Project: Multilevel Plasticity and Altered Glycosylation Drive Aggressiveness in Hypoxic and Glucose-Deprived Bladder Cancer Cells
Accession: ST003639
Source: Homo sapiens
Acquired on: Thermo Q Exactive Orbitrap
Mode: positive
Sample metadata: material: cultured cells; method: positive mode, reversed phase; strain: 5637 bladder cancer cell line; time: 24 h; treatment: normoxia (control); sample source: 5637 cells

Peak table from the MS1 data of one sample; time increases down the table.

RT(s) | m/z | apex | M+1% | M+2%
211 | 537.166 | 8.0e4 | - | -
211 | 185.117 | 7.9e4 | - | -
211 | 137.000 | 7.5e4 | - | -
212 | 198.004 | 2.9e5 | - | -
212 | 169.086 | 1.3e5 | - | -
212 | 181.159 | 8.2e4 | - | -
212 | 199.988 | 6.2e4 | - | -
213 | 129.127 | 9.0e4 | - | -
213 | 91.055 | 7.4e4 | - | -
213 | 233.967 | 7.3e4 | - | -
213 | 225.110 | 6.6e4 | - | -
213 | 189.110 | 6.3e4 | - | -
213 | 164.126 | 6.0e4 | - | -
215 | 179.064 | 3.6e5 | - | -
215 | 155.043 | 1.3e5 | - | -
215 | 127.954 | 6.2e4 | - | -
216 | 149.060 | 2.2e5 | - | -
216 | 92.523 | 1.5e5 | - | -
216 | 105.034 | 1.0e5 | - | -
216 | 233.078 | 9.4e4 | - | -
216 | 83.050 | 6.9e4 | - | -
216 | 126.956 | 6.5e4 | - | -
216 | 149.030 | 6.5e4 | - | -
217 | 181.086 | 2.6e5 | - | -
217 | 98.516 | 1.1e5 | - | -
217 | 129.054 | 7.6e4 | - | -
218 | 90.009 | 3.4e5 | - | -
218 | 244.227 | 1.7e5 | - | -
218 | 124.076 | 7.9e4 | - | -
218 | 132.077 | 6.2e4 | - | -
220 | 121.029 | 2.3e5 | - | -
220 | 136.017 | 1.8e5 | - | -
220 | 179.118 | 9.0e4 | - | -
220 | 168.124 | 8.3e4 | - | -
220 | 193.159 | 7.4e4 | - | -
220 | 125.991 | 6.7e4 | - | -
221 | 157.974 | 6.4e4 | - | -
221 | 141.914 | 5.9e4 | - | -
222 | 148.977 | 3.2e5 | - | -
222 | 208.955 | 7.3e4 | - | -
223 | 164.107 | 1.0e5 | - | -
223 | 175.112 | 7.7e4 | - | -
223 | 134.097 | 7.1e4 | - | -
225 | 181.170 | 1.9e5 | - | -
225 | 288.907 | 6.5e4 | - | -
226 | 178.159 | 1.0e5 | - | -
226 | 165.051 | 8.3e4 | - | -
226 | 302.914 | 7.4e4 | - | -
226 | 117.006 | 6.9e4 | - | -
226 | 166.023 | 6.9e4 | - | -
227 | 101.097 | 1.1e5 | - | -
227 | 268.063 | 1.1e5 | - | -
227 | 124.112 | 1.1e5 | - | -
227 | 112.018 | 9.9e4 | - | -
227 | 537.166 | 7.6e4 | - | -
227 | 219.113 | 7.6e4 | - | -
227 | 169.046 | 6.2e4 | - | -
227 | 114.124 | 5.9e4 | - | -
228 | 199.130 | 3.1e5 | - | -
228 | 177.148 | 2.7e5 | - | -
228 | 121.029 | 2.0e5 | - | -
228 | 281.953 | 1.3e5 | - | -
228 | 98.516 | 1.1e5 | - | -
228 | 215.125 | 8.0e4 | - | -
228 | 109.076 | 7.7e4 | - | -
230 | 135.980 | 2.2e5 | - | -
230 | 113.932 | 1.8e5 | - | -
230 | 318.886 | 9.6e4 | - | -
230 | 309.948 | 8.0e4 | - | -
230 | 117.960 | 7.7e4 | - | -
230 | 146.039 | 7.2e4 | - | -
231 | 230.175 | 3.4e5 | - | -
231 | 83.537 | 2.3e5 | - | -
231 | 177.127 | 1.7e5 | - | -
231 | 159.117 | 1.0e5 | - | -
231 | 213.149 | 1.0e5 | - | -
231 | 156.984 | 8.6e4 | - | -
231 | 445.120 | 7.0e4 | - | -
232 | 149.133 | 1.0e5 | - | -
232 | 154.486 | 8.6e4 | - | -
232 | 102.062 | 6.9e4 | - | -
232 | 197.117 | 6.3e4 | - | -
232 | 255.044 | 6.3e4 | - | -
233 | 217.047 | 9.4e4 | - | -
233 | 172.019 | 8.6e4 | - | -
233 | 154.123 | 7.3e4 | - | -
233 | 171.102 | 7.0e4 | - | -
233 | 331.896 | 6.7e4 | - | -
235 | 136.005 | 1.2e5 | - | -
235 | 130.043 | 1.0e5 | - | -
235 | 512.476 | 9.2e4 | - | -
235 | 153.055 | 7.8e4 | - | -
236 | 90.009 | 3.5e5 | - | -
236 | 178.123 | 2.0e5 | - | -
236 | 150.091 | 1.2e5 | - | -
236 | 139.021 | 9.9e4 | - | -
236 | 222.146 | 8.2e4 | - | -
236 | 99.513 | 8.1e4 | - | -
236 | 150.951 | 7.2e4 | - | -
236 | 195.174 | 6.7e4 | - | -
237 | 290.269 | 2.2e5 | - | -
237 | 200.165 | 9.6e4 | - | -
237 | 83.015 | 8.5e4 | - | -
237 | 181.159 | 8.4e4 | - | -
237 | 101.985 | 8.0e4 | - | -
237 | 296.971 | 7.5e4 | - | -
237 | 462.146 | 7.2e4 | - | -
238 | 129.959 | 2.9e5 | - | -
238 | 216.196 | 2.3e5 | - | -
238 | 136.016 | 2.2e5 | - | -
238 | 178.991 | 1.9e5 | - | -
238 | 154.983 | 1.4e5 | - | -
238 | 74.531 | 9.4e4 | - | -
238 | 162.100 | 7.7e4 | - | -
238 | 140.488 | 7.1e4 | - | -
238 | 129.053 | 6.6e4 | - | -
239 | 259.894 | 3.3e5 | - | -
239 | 127.047 | 8.4e4 | - | -
239 | 141.127 | 7.5e4 | - | -
239 | 211.169 | 6.7e4 | - | -
241 | 141.091 | 2.2e5 | - | -
241 | 201.112 | 1.3e5 | - | -
241 | 136.039 | 1.1e5 | - | -
241 | 117.960 | 8.0e4 | - | -
241 | 102.063 | 7.3e4 | - | -
242 | 113.096 | 1.8e5 | - | -
242 | 218.139 | 1.5e5 | - | -
242 | 367.132 | 1.2e5 | - | -
242 | 105.493 | 1.0e5 | - | -
242 | 148.475 | 8.8e4 | - | -
242 | 176.032 | 8.6e4 | - | -
242 | 98.487 | 7.4e4 | - | -
242 | 206.118 | 7.2e4 | - | -
242 | 107.071 | 6.8e4 | - | -
243 | 215.530 | 2.9e5 | - | -
243 | 125.949 | 9.3e4 | - | -
243 | 114.059 | 6.3e4 | - | -
245 | 176.071 | 2.3e5 | - | -
245 | 228.057 | 1.7e5 | - | -
245 | 258.897 | 1.1e5 | - | -
245 | 207.544 | 1.0e5 | - | -
245 | 281.165 | 8.3e4 | - | -
245 | 125.982 | 7.2e4 | - | -
245 | 156.994 | 6.5e4 | - | -
246 | 183.051 | 9.1e4 | - | -
246 | 143.045 | 8.6e4 | - | -
246 | 109.011 | 7.9e4 | - | -
247 | 253.063 | 2.2e5 | - | -
247 | 110.014 | 1.1e5 | - | -
247 | 109.524 | 8.6e4 | - | -
247 | 209.154 | 7.9e4 | - | -
247 | 149.030 | 6.4e4 | - | -
248 | 204.138 | 2.8e5 | - | -
248 | 115.964 | 2.0e5 | - | -
248 | 135.981 | 2.0e5 | - | -
248 | 143.049 | 1.8e5 | - | -
248 | 154.999 | 1.7e5 | - | -
248 | 154.978 | 1.5e5 | - | -
248 | 295.968 | 7.2e4 | - | -
248 | 157.974 | 7.0e4 | - | -
250 | 142.976 | 3.0e5 | - | -
250 | 165.983 | 2.3e5 | - | -
250 | 113.958 | 2.1e5 | - | -
250 | 125.979 | 9.0e4 | - | -
250 | 162.099 | 8.6e4 | - | -
250 | 136.038 | 8.6e4 | - | -
250 | 98.507 | 7.6e4 | - | -
251 | 204.102 | 1.7e5 | - | -
251 | 154.985 | 1.2e5 | - | -
251 | 143.030 | 1.0e5 | - | -
251 | 137.000 | 9.3e4 | - | -
251 | 182.971 | 8.9e4 | - | -
251 | 610.183 | 8.5e4 | - | -
251 | 182.919 | 8.4e4 | - | -
252 | 113.932 | 1.7e5 | - | -
252 | 113.961 | 1.3e5 | - | -
252 | 110.027 | 1.3e5 | - | -
252 | 205.972 | 9.2e4 | - | -
252 | 213.983 | 8.9e4 | - | -
252 | 298.925 | 8.6e4 | - | -
252 | 289.927 | 7.4e4 | - | -
253 | 129.979 | 3.0e5 | - | -
253 | 136.031 | 2.8e5 | - | -
253 | 113.971 | 2.2e5 | - | -
253 | 255.939 | 2.0e5 | - | -
253 | 221.017 | 1.5e5 | - | -
253 | 125.995 | 9.6e4 | - | -
253 | 182.999 | 8.8e4 | - | -
253 | 98.518 | 8.0e4 | - | -
253 | 193.122 | 7.8e4 | - | -
253 | 91.025 | 7.4e4 | - | -
253 | 141.968 | 6.9e4 | - | -
254 | 116.002 | 1.3e5 | - | -
254 | 99.513 | 9.3e4 | - | -
254 | 91.055 | 8.9e4 | - | -
254 | 99.045 | 8.0e4 | - | -
254 | 401.874 | 7.0e4 | - | -
254 | 169.086 | 6.7e4 | - | -
256 | 152.036 | 2.6e5 | - | -
256 | 141.051 | 1.4e5 | - | -
